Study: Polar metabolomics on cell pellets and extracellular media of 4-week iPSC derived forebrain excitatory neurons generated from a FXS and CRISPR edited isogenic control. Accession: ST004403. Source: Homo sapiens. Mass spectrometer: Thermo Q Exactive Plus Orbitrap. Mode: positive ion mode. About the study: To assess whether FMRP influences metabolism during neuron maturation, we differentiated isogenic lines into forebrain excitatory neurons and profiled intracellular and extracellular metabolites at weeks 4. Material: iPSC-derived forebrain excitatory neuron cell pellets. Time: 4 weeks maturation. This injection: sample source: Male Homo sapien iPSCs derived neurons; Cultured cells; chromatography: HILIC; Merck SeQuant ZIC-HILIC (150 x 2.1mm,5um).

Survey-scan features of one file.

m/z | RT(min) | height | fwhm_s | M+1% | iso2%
203.956 | 14.66 | 6.9e4 | 197 | - | -
290.269 | 14.66 | 6.0e4 | 51 | - | -
297.242 | 14.66 | 4.5e4 | 61 | - | -
200.237 | 14.66 | 4.1e4 | 16 | - | -
217.191 | 14.66 | 3.9e4 | 22 | - | -
192.175 | 14.66 | 3.4e4 | 38 | - | -
316.188 | 14.66 | 2.8e4 | 9 | - | -
188.092 | 14.69 | 4.4e4 | 47 | - | -
238.180 | 14.69 | 3.3e4 | 15 | - | -
105.074 | 14.69 | 3.1e4 | 10 | - | -
137.984 | 14.71 | 1.4e5 | 212 | - | -
186.124 | 14.71 | 4.7e4 | 83 | - | -
187.144 | 14.71 | 4.5e4 | 28 | - | -
213.094 | 14.71 | 4.2e4 | 45 | - | -
114.105 | 14.71 | 3.8e4 | 73 | - | -
258.243 | 14.71 | 3.7e4 | 26 | - | -
244.191 | 14.71 | 3.3e4 | 7 | - | -
195.113 | 14.71 | 2.8e4 | 9 | - | -
219.983 | 14.73 | 3.9e4 | 67 | - | -
112.040 | 14.73 | 3.2e4 | 15 | - | -
140.021 | 14.76 | 5.0e4 | 51 | - | -
162.113 | 14.76 | 4.7e4 | 41 | - | -
105.070 | 14.76 | 4.0e4 | 29 | - | -
126.078 | 14.76 | 3.5e4 | 12 | - | -
275.091 | 14.76 | 3.5e4 | 15 | - | -
211.108 | 14.76 | 3.5e4 | 22 | - | -
199.015 | 14.76 | 3.4e4 | 9 | - | -
232.170 | 14.78 | 5.4e4 | 122 | - | -
127.061 | 14.78 | 4.1e4 | 20 | - | -
184.920 | 14.78 | 3.6e4 | 52 | - | -
199.170 | 14.78 | 3.5e4 | 13 | - | -
183.113 | 14.81 | 4.3e4 | 93 | - | -
198.149 | 14.81 | 4.0e4 | 19 | - | -
137.096 | 14.81 | 3.2e4 | 7 | - | -
221.017 | 14.83 | 6.5e4 | 149 | - | -
216.123 | 14.83 | 4.8e4 | 22 | - | -
157.989 | 14.83 | 4.5e4 | 77 | - | -
168.113 | 14.83 | 4.1e4 | 35 | - | -
188.942 | 14.83 | 4.0e4 | 87 | - | -
134.073 | 14.83 | 3.8e4 | 17 | - | -
